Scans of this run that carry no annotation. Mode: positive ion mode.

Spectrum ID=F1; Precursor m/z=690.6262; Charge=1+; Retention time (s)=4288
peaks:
(283.2673 60)
(448.5374 39)
(480.5101 37)
(531.3937 36)
(616.8863 40)
(630.6522 110)
(631.8148 58)
(632.5673 57)
(648.6646 51)
(654.7642 94)
(655.7044 53)
(660.5939 51)
(672.8301 999)
(673.7431 210)
END

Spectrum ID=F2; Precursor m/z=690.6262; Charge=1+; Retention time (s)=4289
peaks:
(227.2455 32)
(284.2974 71)
(424.4658 112)
(426.4720 38)
(462.5138 32)
(602.6769 31)
(616.6469 29)
(630.7765 89)
(632.4246 55)
(644.7919 69)
(654.8071 37)
(660.8585 83)
(672.6794 999)
(673.7017 171)
END

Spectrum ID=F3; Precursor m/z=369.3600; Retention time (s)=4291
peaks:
(135.0605 598)
(147.0524 519)
(161.1039 708)
(175.1129 407)
(189.1565 528)
(203.1164 455)
(215.1034 421)
(229.1496 347)
(233.2061 644)
(243.2059 999)
(257.2102 545)
(259.2230 667)
(273.2353 447)
(287.2909 695)
END

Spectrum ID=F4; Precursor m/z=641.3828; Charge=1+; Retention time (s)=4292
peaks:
(195.0117 999)
(313.3654 46)
(386.6858 56)
(389.3710 50)
(511.6824 33)
(519.6528 56)
(578.6398 45)
(590.8217 33)
(591.7163 68)
(604.7144 35)
(605.3745 59)
(622.8298 147)
(623.7158 323)
(624.8055 186)
END

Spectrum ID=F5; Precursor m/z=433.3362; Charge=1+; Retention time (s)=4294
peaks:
(99.0541 213)
(127.0910 646)
(141.0779 679)
(149.0065 213)
(275.0836 999)
(289.1117 966)
(293.0990 382)
(307.2129 188)
(319.0437 90)
(320.8827 665)
(322.9231 403)
(377.1465 122)
(415.3333 227)
(416.2234 185)
END

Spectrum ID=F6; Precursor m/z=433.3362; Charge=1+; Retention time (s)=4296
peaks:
(85.1219 501)
(127.1557 712)
(141.1079 784)
(148.9669 287)
(210.8420 113)
(275.1068 999)
(289.1350 846)
(293.0784 329)
(307.2547 213)
(320.9065 650)
(322.9306 513)
(377.2256 159)
(415.3632 253)
(416.3591 216)
END

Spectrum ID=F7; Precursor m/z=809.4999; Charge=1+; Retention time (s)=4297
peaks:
(340.0516 183)
(417.4499 514)
(435.4606 999)
(436.4413 20)
(537.4689 54)
(538.5892 30)
(550.6945 20)
(750.7017 33)
(791.0239 43)
(792.3314 222)
END

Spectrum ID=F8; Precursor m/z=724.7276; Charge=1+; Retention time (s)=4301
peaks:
(283.2616 160)
(311.2841 397)
(325.3621 430)
(339.3890 211)
(364.3363 134)
(367.4337 69)
(437.5316 108)
(440.5346 280)
(451.5495 639)
(479.5843 639)
(493.6707 111)
(689.7292 79)
(706.7834 999)
(707.6381 664)
END

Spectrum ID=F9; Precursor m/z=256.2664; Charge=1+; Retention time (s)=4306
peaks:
(116.1564 115)
(155.1525 143)
(172.1755 152)
(177.1078 77)
(180.0744 205)
(182.0400 164)
(196.1954 451)
(197.1436 107)
(200.2430 81)
(214.1436 150)
(220.2614 114)
(228.2775 136)
(238.2446 706)
(239.2083 999)
END

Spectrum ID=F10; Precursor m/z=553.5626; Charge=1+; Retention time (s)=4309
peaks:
(222.1546 40)
(268.1359 33)
(297.2870 47)
(301.1021 39)
(423.3753 33)
(462.8089 40)
(463.7141 38)
(479.0746 64)
(481.5652 282)
(493.0117 51)
(497.4348 48)
(509.4898 41)
(535.5239 999)
(536.5933 417)
END

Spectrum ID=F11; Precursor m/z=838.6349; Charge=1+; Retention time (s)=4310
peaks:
(184.0755 51)
(297.0133 35)
(299.0289 40)
(509.2285 29)
(521.2651 241)
(527.2396 23)
(549.2974 67)
(761.5134 396)
(773.5504 999)
(779.5245 50)
END

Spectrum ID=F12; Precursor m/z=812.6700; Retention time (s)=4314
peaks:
(184.0899 264)
(523.4143 450)
(525.3434 882)
(535.4475 401)
(539.5098 256)
(553.6224 229)
(618.2355 321)
(753.7611 198)
(761.6246 410)
(763.6849 396)
(777.6793 556)
(794.0597 576)
(794.9156 999)
(795.7405 958)
END

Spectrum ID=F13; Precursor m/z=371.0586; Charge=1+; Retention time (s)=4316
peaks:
(161.1389 24)
(195.0396 220)
(203.1470 25)
(259.2876 43)
(269.0143 38)
(287.1091 26)
(294.9989 100)
(311.0096 77)
(329.0045 999)
(329.9003 22)
(353.0904 174)
(355.1930 134)
END

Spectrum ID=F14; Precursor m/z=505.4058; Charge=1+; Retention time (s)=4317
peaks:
(97.1021 999)
(108.0461 675)
(111.1185 467)
(119.9799 434)
(121.0820 370)
(123.1185 734)
(156.0865 416)
(162.8915 435)
(167.0961 420)
(168.0054 409)
(275.9135 544)
(394.8643 552)
END

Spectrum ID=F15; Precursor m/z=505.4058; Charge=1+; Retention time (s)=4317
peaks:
(191.2356 96)
(209.1539 128)
(227.2094 336)
(235.2578 344)
(237.2372 166)
(253.1547 257)
(255.2931 187)
(263.2057 245)
(283.3181 180)
(299.0619 90)
(309.3867 126)
(469.5526 216)
(487.4297 999)
(488.4420 393)
END

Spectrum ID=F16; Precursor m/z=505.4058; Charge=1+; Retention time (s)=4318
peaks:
(163.1288 107)
(191.1577 105)
(209.1651 183)
(217.1626 203)
(219.1783 129)
(227.1558 188)
(235.1925 331)
(253.1479 231)
(255.2170 121)
(406.3845 82)
(445.4187 213)
(449.4869 111)
(487.4946 937)
(488.2879 999)
END

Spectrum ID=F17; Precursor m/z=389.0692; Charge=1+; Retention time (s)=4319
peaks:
(105.8606 820)
(115.0641 880)
(115.1194 759)
(118.9256 780)
(121.1014 858)
(133.0758 991)
(207.8284 889)
(260.2377 821)
(277.1671 865)
(321.1429 865)
(343.2272 999)
END

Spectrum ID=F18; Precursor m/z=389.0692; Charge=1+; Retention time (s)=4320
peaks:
(151.1476 50)
(241.0974 34)
(259.2788 42)
(275.2020 30)
(277.0750 52)
(283.3052 27)
(313.2181 44)
(329.2137 39)
(330.1821 44)
(343.2653 52)
(353.3192 46)
(357.3383 36)
(371.1694 999)
(372.2130 204)
END

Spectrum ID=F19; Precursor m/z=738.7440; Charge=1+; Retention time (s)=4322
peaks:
(269.2174 253)
(297.2909 387)
(325.3186 634)
(353.4350 457)
(423.4223 656)
(451.5096 999)
(465.4866 568)
(467.4778 487)
(479.5337 905)
(493.5280 279)
(495.5163 424)
(507.5675 412)
(720.7214 772)
(721.7236 592)
END

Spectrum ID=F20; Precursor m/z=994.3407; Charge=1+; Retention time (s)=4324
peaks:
(206.9552 167)
(221.0414 592)
(281.0468 284)
(295.1187 898)
(355.1045 86)
(369.0887 999)
(443.1363 79)
(711.7354 65)
(933.7672 57)
(937.0049 61)
(961.7129 51)
(965.0298 114)
(976.0460 329)
(977.2346 225)
END

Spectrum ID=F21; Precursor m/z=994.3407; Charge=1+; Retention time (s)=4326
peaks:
(207.0982 356)
(221.0360 570)
(281.0425 390)
(295.1664 656)
(369.1259 999)
(370.2956 65)
(691.8719 72)
(846.6378 52)
(907.3020 90)
(934.3861 61)
(962.1815 57)
(976.1703 239)
(977.2102 160)
(978.2098 62)
END

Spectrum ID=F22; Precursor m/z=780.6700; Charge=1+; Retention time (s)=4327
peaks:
(479.5854 33)
(493.5419 24)
(495.4622 27)
(509.5323 140)
(521.6163 55)
(523.6360 47)
(535.6503 65)
(549.5153 24)
(733.7797 52)
(744.0510 21)
(745.6919 999)
(761.9792 31)
(762.8628 184)
(763.7355 183)
END

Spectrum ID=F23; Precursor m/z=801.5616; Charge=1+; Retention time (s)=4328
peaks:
(97.1030 24)
(109.1024 39)
(111.1174 26)
(116.9694 25)
(184.0754 999)
(185.0784 38)
(195.0383 85)
(219.1768 125)
(311.0645 34)
(341.6534 22)
(672.2621 25)
END

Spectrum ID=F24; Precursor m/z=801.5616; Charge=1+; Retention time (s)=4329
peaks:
(184.0534 130)
(203.1267 65)
(219.1337 999)
(220.1126 27)
(547.5447 46)
(548.4550 72)
(549.4694 67)
(560.3456 30)
(607.6522 27)
(728.4474 79)
(765.9137 60)
(783.0431 99)
(783.8926 408)
(784.6276 184)
END

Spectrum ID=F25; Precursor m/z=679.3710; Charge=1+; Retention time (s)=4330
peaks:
(185.1451 123)
(189.1483 164)
(353.3980 121)
(405.4774 258)
(423.3922 921)
(473.4884 560)
(495.8842 175)
(619.6049 256)
(623.3498 339)
(627.7891 135)
(660.8605 257)
(661.7804 999)
(662.6497 471)
(663.6320 133)
END

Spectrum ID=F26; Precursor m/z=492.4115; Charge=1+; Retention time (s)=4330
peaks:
(109.1030 999)
(149.0233 895)
(263.1856 642)
(307.2353 616)
(449.3498 601)
END

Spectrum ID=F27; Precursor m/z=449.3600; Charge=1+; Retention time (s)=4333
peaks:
(99.1066 323)
(141.1598 839)
(142.1219 751)
(149.0936 112)
(150.0035 73)
(289.2102 442)
(290.2052 813)
(291.2017 999)
(307.2781 146)
(308.2756 268)
(309.3083 420)
(393.2718 134)
(431.4727 400)
(432.2653 74)
END

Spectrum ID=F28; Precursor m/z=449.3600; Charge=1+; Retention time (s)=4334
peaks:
(85.0929 313)
(141.1100 851)
(142.0903 632)
(150.0796 70)
(289.1717 330)
(290.1668 999)
(291.1487 978)
(307.2585 82)
(308.1793 391)
(309.2315 398)
(389.2829 98)
(430.7556 85)
(431.3581 501)
(432.1821 102)
END

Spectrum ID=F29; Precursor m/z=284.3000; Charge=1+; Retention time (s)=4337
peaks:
(142.1545 55)
(158.1263 254)
(168.1566 39)
(171.1568 40)
(172.1470 61)
(179.1524 47)
(223.0409 69)
(224.2272 54)
(247.2982 60)
(248.2666 174)
(249.3102 605)
(256.2947 261)
(266.2320 534)
(267.2212 999)
END

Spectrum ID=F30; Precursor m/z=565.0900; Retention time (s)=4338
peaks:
(281.2562 889)
(282.2411 175)
(299.2839 307)
(309.3067 999)
(310.3398 156)
(327.3186 319)
(335.1889 170)
(371.0892 407)
(490.5086 93)
(509.2387 693)
(510.5725 165)
(546.6077 223)
(547.6093 550)
(548.4167 136)
END

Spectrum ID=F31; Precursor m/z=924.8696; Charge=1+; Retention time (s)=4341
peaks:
(577.6089 271)
(578.7891 102)
(579.6200 151)
(603.7416 113)
(625.6490 259)
(651.5535 384)
(668.7271 100)
(777.7229 114)
(797.0001 108)
(837.0466 112)
(882.9166 151)
(889.7424 99)
(906.9276 717)
(907.8881 999)
END

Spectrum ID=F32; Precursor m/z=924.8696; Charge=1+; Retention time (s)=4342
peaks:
(455.3497 83)
(577.6804 366)
(579.4865 104)
(603.7174 193)
(614.5116 84)
(625.5898 582)
(651.6331 219)
(671.3627 93)
(747.7955 102)
(833.8246 109)
(864.8016 153)
(890.1655 114)
(907.0028 478)
(907.9211 999)
END

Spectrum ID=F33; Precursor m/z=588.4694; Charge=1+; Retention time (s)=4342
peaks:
(109.9655 958)
(145.0181 999)
(157.8988 861)
(193.2161 828)
(251.1799 968)
(267.3134 997)
(313.7180 931)
(325.9098 833)
(421.4808 853)
(517.8278 955)
(542.5345 905)
END

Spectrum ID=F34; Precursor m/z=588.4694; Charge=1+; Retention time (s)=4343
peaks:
(128.1354 72)
(142.1405 578)
(251.1667 83)
(387.3442 100)
(394.2851 89)
(528.6562 191)
(530.7036 94)
(531.9866 96)
(538.7773 166)
(539.6125 72)
(552.6987 151)
(553.6556 239)
(570.5306 999)
(571.5876 901)
END

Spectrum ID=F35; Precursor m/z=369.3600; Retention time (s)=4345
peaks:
(135.0818 537)
(147.0946 465)
(149.1414 324)
(161.0954 644)
(189.1566 469)
(203.1720 546)
(215.1690 431)
(229.1963 352)
(233.2264 660)
(243.2072 999)
(257.2122 570)
(259.2407 661)
(273.2531 434)
(287.2504 736)
END

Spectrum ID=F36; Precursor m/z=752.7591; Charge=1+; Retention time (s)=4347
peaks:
(283.3407 268)
(311.3002 550)
(339.3481 302)
(367.4001 200)
(423.5132 298)
(479.5261 999)
(481.5452 473)
(493.5555 417)
(495.5553 271)
(507.6146 720)
(509.6613 250)
(535.6495 232)
(734.8682 435)
(735.7516 345)
END

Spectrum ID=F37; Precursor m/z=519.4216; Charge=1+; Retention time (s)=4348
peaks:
(221.1658 67)
(223.2048 83)
(235.2235 108)
(241.2210 156)
(263.2826 202)
(281.2944 125)
(311.3637 98)
(459.4299 80)
(477.2956 90)
(483.5273 146)
(501.4691 999)
(502.4565 254)
(503.4150 111)
(510.4170 81)
END

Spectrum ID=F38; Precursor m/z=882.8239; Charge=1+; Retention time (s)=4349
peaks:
(413.3096 192)
(441.4677 155)
(479.5082 194)
(507.5156 158)
(579.7794 225)
(580.6758 742)
(581.5447 999)
(608.7098 515)
(609.6946 291)
(823.6902 165)
(847.8551 178)
(864.0625 146)
(865.0970 982)
(865.9813 336)
END

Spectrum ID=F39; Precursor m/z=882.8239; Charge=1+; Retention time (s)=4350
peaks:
(469.4919 202)
(579.7378 352)
(580.6599 999)
(581.6285 968)
(591.5067 137)
(599.6688 198)
(600.6940 119)
(608.7438 556)
(609.6515 801)
(627.7427 187)
(637.8416 123)
(825.8896 123)
(864.8636 840)
(865.8251 550)
END

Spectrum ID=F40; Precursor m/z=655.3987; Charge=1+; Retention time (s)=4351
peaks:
(95.0866 452)
(137.1337 422)
(195.0382 999)
(211.8619 274)
(226.2878 246)
(234.9740 248)
(244.0355 240)
(334.8806 278)
(368.9278 307)
(369.8328 281)
(402.9659 334)
(552.4725 301)
(599.2554 343)
END

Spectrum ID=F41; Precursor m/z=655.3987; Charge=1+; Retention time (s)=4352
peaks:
(194.9363 306)
(283.3027 70)
(403.2546 63)
(452.4305 113)
(479.5605 70)
(480.5157 214)
(599.3370 210)
(605.6248 84)
(619.6757 68)
(620.7070 65)
(636.7966 239)
(637.6387 576)
(638.4524 999)
(639.3656 89)
END

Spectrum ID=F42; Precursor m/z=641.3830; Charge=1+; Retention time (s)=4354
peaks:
(194.9872 999)
(267.2110 47)
(283.3061 90)
(312.2288 46)
(495.6678 51)
(522.6276 40)
(582.7557 42)
(583.3973 43)
(585.3728 42)
(594.9946 48)
(605.7952 56)
(622.9247 93)
(623.7190 419)
(624.7020 211)
END

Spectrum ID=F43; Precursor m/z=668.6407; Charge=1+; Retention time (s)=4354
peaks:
(283.3338 205)
(311.3875 120)
(339.8091 114)
(369.4013 337)
(415.4770 101)
(451.5421 101)
(613.5643 112)
(618.7570 185)
(622.6167 162)
(623.5064 464)
(633.8168 226)
(650.0470 133)
(650.7349 999)
(651.6956 726)
END

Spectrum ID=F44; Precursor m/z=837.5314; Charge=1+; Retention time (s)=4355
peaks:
(340.0019 189)
(445.5085 759)
(462.8887 51)
(463.5236 999)
(537.6496 105)
(551.6226 59)
(563.5682 90)
(564.7008 53)
(565.5959 63)
(566.6500 30)
(577.5171 39)
(819.0282 48)
(819.9032 106)
(820.5973 122)
END

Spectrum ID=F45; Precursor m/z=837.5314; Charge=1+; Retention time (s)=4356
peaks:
(339.9866 182)
(445.4910 606)
(463.4418 999)
(537.4873 32)
(538.6335 31)
(563.6174 67)
(564.5907 52)
(565.5961 58)
(566.5613 44)
(577.6261 33)
(777.7920 33)
(818.8285 32)
(819.8906 87)
(820.6802 94)
END

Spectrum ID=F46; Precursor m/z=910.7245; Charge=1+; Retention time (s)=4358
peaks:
(441.2674 261)
(535.7471 223)
(593.4286 242)
(657.3416 334)
(658.3881 443)
(749.7311 288)
(831.5669 611)
(833.7623 262)
(847.7240 879)
(863.7349 531)
(877.7826 316)
(892.2485 326)
(892.8922 999)
(894.0547 261)
END

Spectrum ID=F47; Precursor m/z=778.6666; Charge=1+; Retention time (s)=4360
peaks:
(507.4891 87)
(521.6092 42)
(535.5127 38)
(731.7100 47)
(743.0490 121)
(743.6818 999)
(744.4116 26)
(760.6942 111)
(761.7755 202)
END

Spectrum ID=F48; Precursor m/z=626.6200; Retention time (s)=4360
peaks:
(90.9984 44)
(128.1056 39)
(213.1873 54)
(328.6819 41)
(348.8784 60)
(353.0476 131)
(366.8886 174)
(431.6792 39)
(450.9829 999)
(517.3595 50)
(537.8115 39)
(540.8968 188)
(558.9012 62)
(594.6339 40)
END

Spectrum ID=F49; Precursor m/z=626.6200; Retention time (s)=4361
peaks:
(199.1669 52)
(213.1435 307)
(227.2312 74)
(241.2137 124)
(269.2701 38)
(409.4991 43)
(423.4629 338)
(451.4740 999)
(465.5127 133)
(507.4875 38)
(591.5269 43)
(607.7491 46)
(608.8694 182)
(609.6178 208)
END

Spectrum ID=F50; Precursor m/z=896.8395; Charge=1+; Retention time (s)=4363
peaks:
(451.7095 71)
(549.6611 97)
(551.5542 183)
(575.4894 108)
(599.6454 240)
(601.6666 131)
(623.5597 76)
(721.9738 81)
(770.7633 66)
(795.8988 60)
(808.5887 65)
(878.8945 527)
(879.8571 999)
(880.7610 64)
END

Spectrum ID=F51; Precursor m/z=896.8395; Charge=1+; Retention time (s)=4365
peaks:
(493.4207 72)
(507.0886 71)
(549.3453 173)
(551.6097 149)
(575.7552 71)
(597.6348 229)
(599.5165 455)
(602.5535 95)
(623.5421 131)
(767.8870 78)
(836.9878 89)
(862.0240 87)
(878.9658 357)
(879.8666 999)
END

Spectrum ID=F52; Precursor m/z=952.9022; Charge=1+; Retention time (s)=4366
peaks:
(511.9785 109)
(597.7726 110)
(603.6332 104)
(605.6805 284)
(621.4467 128)
(651.6997 170)
(653.8085 483)
(845.7620 489)
(875.6707 265)
(889.9417 137)
(892.9128 112)
(905.8562 189)
(935.0121 903)
(936.0310 999)
END

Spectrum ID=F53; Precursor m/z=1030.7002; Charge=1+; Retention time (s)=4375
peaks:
(821.6609 107)
(851.6476 175)
(863.5212 158)
(881.8127 133)
(935.6488 999)
(936.6708 51)
(953.7156 147)
(965.7524 393)
(970.9231 55)
(994.3175 51)
(995.8132 544)
(1000.8495 177)
(1012.5753 109)
(1013.7867 228)
END

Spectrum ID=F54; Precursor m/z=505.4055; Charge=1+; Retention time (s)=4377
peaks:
(108.0457 999)
(109.1022 665)
(139.8194 505)
(210.9653 704)
(255.2717 583)
(424.8873 574)
(494.5164 661)
(496.4804 634)
END

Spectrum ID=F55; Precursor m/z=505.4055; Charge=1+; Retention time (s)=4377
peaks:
(227.1665 61)
(235.2563 52)
(253.0760 194)
(263.3072 64)
(281.0662 69)
(309.0746 68)
(379.3401 78)
(403.4432 58)
(459.4802 62)
(460.8926 64)
(469.4743 77)
(487.5166 999)
(488.3692 422)
(497.0391 61)
END

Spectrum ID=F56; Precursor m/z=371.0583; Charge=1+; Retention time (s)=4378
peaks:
(147.1702 21)
(161.0451 22)
(194.9987 222)
(203.0994 26)
(237.0759 22)
(259.2609 55)
(268.8967 31)
(294.9778 107)
(310.9385 88)
(329.0179 999)
(353.1357 180)
(355.0921 197)
END

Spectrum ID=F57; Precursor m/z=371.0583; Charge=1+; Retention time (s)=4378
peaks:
(129.0192 22)
(147.0359 29)
(194.9794 206)
(203.1059 36)
(237.0173 30)
(241.2289 21)
(259.1548 89)
(268.9790 29)
(286.9973 21)
(294.9546 115)
(310.9565 100)
(328.9713 999)
(352.9950 176)
(355.0483 184)
END

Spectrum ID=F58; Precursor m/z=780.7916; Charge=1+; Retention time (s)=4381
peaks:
(339.3825 92)
(367.3935 146)
(423.4703 161)
(481.5023 93)
(495.5333 119)
(507.5288 293)
(509.5259 999)
(521.5193 352)
(523.5101 214)
(535.5471 417)
(537.5474 236)
(549.5544 148)
(745.6901 109)
(763.7532 156)
END

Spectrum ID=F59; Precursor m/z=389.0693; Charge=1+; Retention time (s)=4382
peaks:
(95.0867 757)
(109.1019 999)
(119.0864 596)
(123.0826 515)
(138.8907 641)
(151.0781 508)
(171.0164 746)
(214.8063 401)
(214.8176 378)
(256.9202 471)
(300.1705 543)
(353.9615 560)
END

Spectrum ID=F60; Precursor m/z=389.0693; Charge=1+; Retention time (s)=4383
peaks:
(111.0952 31)
(149.1800 79)
(173.1411 34)
(214.1416 54)
(252.1564 32)
(277.2807 70)
(283.1872 38)
(331.2732 33)
(333.2530 35)
(344.2825 56)
(354.3091 37)
(371.2502 999)
(372.2805 302)
(373.2307 35)
END

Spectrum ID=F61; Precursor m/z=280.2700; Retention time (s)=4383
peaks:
(95.0866 62)
(109.1023 63)
(114.0926 40)
(123.1182 56)
(128.1083 47)
(135.1182 39)
(142.1240 44)
(149.1340 45)
(151.1496 40)
(165.1655 51)
(179.1814 42)
(245.2291 343)
(263.2397 570)
(280.2666 999)
END

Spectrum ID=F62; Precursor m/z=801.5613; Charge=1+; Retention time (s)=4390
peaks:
(184.1378 69)
(203.1847 70)
(219.1679 999)
(547.4833 44)
(548.4705 96)
(549.3966 128)
(560.4135 35)
(565.5024 26)
(727.7291 43)
(728.5613 70)
(766.1743 44)
(782.8781 121)
(783.9683 307)
(784.6321 162)
END

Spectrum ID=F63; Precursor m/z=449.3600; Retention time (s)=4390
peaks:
(95.0865 337)
(97.1029 377)
(109.1022 281)
(113.8628 222)
(149.0244 999)
(150.0288 880)
(185.9720 212)
(196.9214 205)
(219.1908 181)
(234.0528 205)
(306.8037 206)
(388.2415 194)
(388.9789 242)
(436.0899 204)
END

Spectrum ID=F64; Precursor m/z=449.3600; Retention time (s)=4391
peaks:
(85.0413 555)
(100.0997 130)
(141.0715 999)
(142.1040 710)
(143.1845 165)
(289.1511 574)
(290.1639 963)
(291.2050 935)
(307.2349 119)
(308.2564 316)
(309.2767 473)
(413.4512 127)
(431.2857 674)
(432.3859 105)
END

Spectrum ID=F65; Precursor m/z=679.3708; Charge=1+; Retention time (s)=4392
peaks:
(373.1993 136)
(423.4964 171)
(437.5324 136)
(561.2542 123)
(567.7329 208)
(607.6859 114)
(619.6107 177)
(621.7052 106)
(637.6782 135)
(643.5980 140)
(660.2162 104)
(661.0803 508)
(661.7498 935)
(662.6408 999)
END

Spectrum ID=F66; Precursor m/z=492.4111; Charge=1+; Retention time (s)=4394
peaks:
(97.1033 818)
(109.1019 999)
(116.9695 880)
(127.9638 567)
(156.9567 633)
(157.9744 633)
(173.1046 604)
(229.2015 616)
(254.2362 711)
(401.2013 742)
(411.4750 767)
(461.3729 619)
END

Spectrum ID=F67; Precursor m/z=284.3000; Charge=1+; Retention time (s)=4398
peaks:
(143.1777 30)
(157.0380 29)
(158.1998 169)
(163.1156 35)
(167.1390 28)
(170.1738 40)
(172.1498 59)
(224.1997 61)
(247.2585 37)
(249.2327 521)
(252.2711 40)
(256.2517 219)
(266.2534 370)
(267.2655 999)
END

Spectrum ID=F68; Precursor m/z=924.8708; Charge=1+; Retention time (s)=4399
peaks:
(483.5520 159)
(577.7063 408)
(579.5106 170)
(603.7324 211)
(623.7333 92)
(651.7440 341)
(679.8146 99)
(699.1998 77)
(735.4512 81)
(847.8699 97)
(879.9301 76)
(890.0393 129)
(907.0626 479)
(907.9508 999)
END

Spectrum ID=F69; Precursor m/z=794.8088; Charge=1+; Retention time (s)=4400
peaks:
(381.4033 92)
(409.4372 98)
(451.5111 107)
(479.5460 144)
(495.4959 268)
(507.5671 117)
(509.5377 113)
(521.5480 456)
(523.5480 999)
(535.5803 269)
(537.5669 155)
(549.5613 519)
(551.5728 114)
(777.7916 122)
END

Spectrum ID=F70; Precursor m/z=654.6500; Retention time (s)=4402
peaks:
(95.0867 420)
(97.1023 274)
(100.1340 144)
(109.1033 266)
(111.1183 222)
(127.1069 144)
(137.1353 137)
(168.1302 143)
(237.8452 183)
(269.2512 205)
(311.2961 176)
(560.8957 164)
(654.6470 999)
END

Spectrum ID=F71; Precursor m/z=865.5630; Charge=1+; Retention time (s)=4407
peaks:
(340.0638 168)
(361.3572 44)
(417.4930 37)
(473.5247 815)
(491.5204 999)
(565.5936 37)
(577.5778 43)
(578.6360 69)
(580.6787 37)
(592.6860 61)
(829.8119 36)
(847.0052 65)
(847.8518 170)
(848.5300 114)
END

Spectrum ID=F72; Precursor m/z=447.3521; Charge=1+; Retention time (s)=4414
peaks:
(85.0875 269)
(99.1006 219)
(141.0595 809)
(148.9294 78)
(289.0976 999)
(307.1728 407)
END

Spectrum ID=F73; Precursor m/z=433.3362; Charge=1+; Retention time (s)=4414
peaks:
(85.0769 417)
(99.0724 163)
(127.0759 560)
(141.0864 731)
(148.9858 199)
(275.1353 912)
(289.0953 999)
(293.1938 303)
(307.2830 258)
(319.0514 65)
(320.9567 524)
(322.9712 380)
(377.2427 129)
(416.3434 131)
END

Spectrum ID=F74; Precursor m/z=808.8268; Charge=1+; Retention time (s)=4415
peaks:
(367.3842 167)
(395.4376 239)
(423.4728 542)
(451.5001 313)
(507.5990 138)
(509.5465 343)
(521.6381 175)
(523.5586 196)
(535.5607 476)
(537.5942 999)
(549.5750 505)
(551.6152 127)
(563.6837 297)
(791.7128 155)
END

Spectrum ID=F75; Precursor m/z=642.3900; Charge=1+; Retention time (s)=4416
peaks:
(109.1026 999)
(111.1182 399)
(123.1179 503)
(167.1553 411)
(193.7704 348)
(214.9990 378)
(266.1360 444)
(273.1998 366)
(328.1153 352)
(378.9402 326)
(435.0836 381)
END

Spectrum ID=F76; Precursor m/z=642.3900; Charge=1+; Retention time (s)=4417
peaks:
(195.0724 727)
(371.3769 143)
(383.4026 231)
(495.6735 209)
(501.5426 128)
(537.6210 152)
(565.4772 125)
(582.6933 205)
(591.7075 152)
(606.7247 139)
(607.6332 166)
(623.6715 533)
(624.6652 888)
(625.6795 999)
END

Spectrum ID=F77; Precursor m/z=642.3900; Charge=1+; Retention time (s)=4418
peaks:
(179.2172 84)
(194.9652 496)
(196.0443 215)
(455.3638 102)
(529.6706 103)
(537.5549 88)
(565.7269 153)
(586.2209 87)
(587.0128 143)
(607.5547 342)
(614.7445 129)
(623.7133 426)
(624.5433 946)
(625.6610 999)
END

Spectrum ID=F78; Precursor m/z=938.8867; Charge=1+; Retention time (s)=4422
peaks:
(455.4856 111)
(507.6595 102)
(525.5044 76)
(580.6266 90)
(665.0967 73)
(665.8179 118)
(685.4191 260)
(686.4485 532)
(704.5145 76)
(777.9757 75)
(802.1664 123)
(834.1754 95)
(920.9430 999)
(921.9017 292)
END

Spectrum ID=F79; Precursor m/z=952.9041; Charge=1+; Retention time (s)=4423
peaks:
(539.5599 151)
(567.5900 128)
(605.6854 409)
(621.4013 318)
(651.6326 203)
(653.6476 291)
(679.6876 186)
(721.7426 163)
(845.7964 999)
(875.7378 418)
(893.2615 158)
(905.7517 534)
(935.2341 836)
(935.9668 736)
END

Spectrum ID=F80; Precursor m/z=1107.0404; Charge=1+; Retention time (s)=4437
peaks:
(353.3911 46)
(389.1227 47)
(423.3845 85)
(479.5852 44)
(535.6476 55)
(665.7456 46)
(693.7578 55)
(749.8245 71)
(805.8251 383)
(833.8639 999)
(861.8901 203)
(921.6890 103)
(1088.4564 86)
(1089.6200 340)
END

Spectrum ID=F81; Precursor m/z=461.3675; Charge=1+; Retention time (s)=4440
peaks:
(83.0938 80)
(85.1096 390)
(99.0683 427)
(113.1147 110)
(141.0640 730)
(149.0793 94)
(155.0755 607)
(289.1269 999)
(303.0947 942)
(307.1655 514)
(321.2505 274)
(401.2609 73)
(425.5208 77)
(443.4667 202)
END

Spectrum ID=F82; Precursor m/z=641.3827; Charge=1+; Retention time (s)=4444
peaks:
(195.0688 999)
(267.2928 105)
(283.2464 114)
(487.3125 63)
(512.9047 91)
(519.5515 61)
(543.7820 77)
(557.7136 122)
(584.5739 108)
(585.5686 243)
(613.8730 72)
(622.7233 212)
(623.5801 862)
(624.5416 473)
END

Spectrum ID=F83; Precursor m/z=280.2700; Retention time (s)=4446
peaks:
(95.0866 61)
(109.1023 60)
(114.0926 39)
(123.1182 50)
(128.1082 39)
(135.1183 36)
(137.1339 35)
(149.1340 39)
(151.1497 43)
(165.1655 56)
(179.1814 46)
(245.2291 336)
(263.2397 565)
(280.2666 999)
END

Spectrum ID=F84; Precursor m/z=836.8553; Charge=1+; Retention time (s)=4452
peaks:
(367.3691 268)
(395.4158 324)
(423.4503 666)
(451.4886 999)
(479.5167 563)
(507.5831 392)
(535.5952 205)
(537.5375 765)
(549.5538 381)
(551.5696 264)
(563.5488 811)
(565.5673 581)
(577.5786 448)
(819.8357 200)
END

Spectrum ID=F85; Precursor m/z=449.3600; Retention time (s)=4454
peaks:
(141.0536 846)
(142.0875 631)
(143.1523 188)
(151.0422 78)
(289.1558 416)
(290.1548 999)
(291.1868 867)
(307.2911 114)
(308.2137 225)
(309.1976 404)
(389.3439 142)
(393.1961 68)
(431.5046 420)
(432.3229 78)
END

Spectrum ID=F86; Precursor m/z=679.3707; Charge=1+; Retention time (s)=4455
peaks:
(94.1090 323)
(95.0866 790)
(97.1023 999)
(100.0128 329)
(109.1029 592)
(111.1177 636)
(198.8027 273)
(277.8929 303)
(425.6977 337)
(513.2100 432)
(561.3469 281)
(623.8690 316)
(652.8903 342)
(656.4913 345)
END

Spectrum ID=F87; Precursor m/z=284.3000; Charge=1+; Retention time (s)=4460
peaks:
(128.1012 32)
(150.1430 35)
(158.1155 163)
(212.1962 40)
(213.2475 41)
(224.1422 61)
(228.1633 33)
(242.1606 39)
(247.2709 79)
(248.2325 188)
(249.2123 541)
(256.3174 141)
(266.2362 460)
(267.2493 999)
END

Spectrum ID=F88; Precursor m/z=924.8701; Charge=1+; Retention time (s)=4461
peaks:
(311.2990 40)
(577.5966 183)
(579.6678 999)
(603.6976 67)
(605.7505 45)
(623.6582 129)
(625.7876 61)
(651.6274 192)
(840.6449 23)
(865.0001 39)
(865.8135 31)
(881.1406 35)
(907.1222 165)
(907.8812 449)
END

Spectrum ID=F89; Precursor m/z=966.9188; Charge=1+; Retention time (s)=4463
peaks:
(325.3326 99)
(507.8191 169)
(514.4959 110)
(535.6539 103)
(552.5236 118)
(568.4109 126)
(609.2567 223)
(665.8386 205)
(692.8815 116)
(715.1294 169)
(721.6362 110)
(936.7516 202)
(949.1562 999)
(949.9014 518)
END

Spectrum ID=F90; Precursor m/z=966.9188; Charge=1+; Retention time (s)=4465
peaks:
(241.2625 114)
(507.6976 127)
(637.6792 132)
(665.8146 238)
(679.6583 150)
(710.6830 172)
(777.9967 110)
(898.9686 114)
(906.9309 126)
(921.2548 130)
(925.9813 170)
(931.0641 137)
(949.0771 999)
(950.0614 384)
END

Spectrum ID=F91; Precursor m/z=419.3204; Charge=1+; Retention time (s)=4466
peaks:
(113.1462 141)
(127.0623 535)
(141.0479 153)
(148.9765 337)
(167.1223 113)
(261.1312 273)
(275.2008 999)
(289.1056 238)
(293.2643 168)
(363.2253 115)
(373.3251 108)
(377.0867 113)
(401.4160 654)
(402.3289 158)
END

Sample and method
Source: Mus musculus
Acquired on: LTQ Orbitrap Velos
Preparation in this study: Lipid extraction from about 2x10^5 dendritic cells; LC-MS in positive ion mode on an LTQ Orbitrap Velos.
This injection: time: 8 h; material: dendritic cells; method: lipidomics, positive mode, LTQ Orbitrap Velos; treatment: mock inoculum
Data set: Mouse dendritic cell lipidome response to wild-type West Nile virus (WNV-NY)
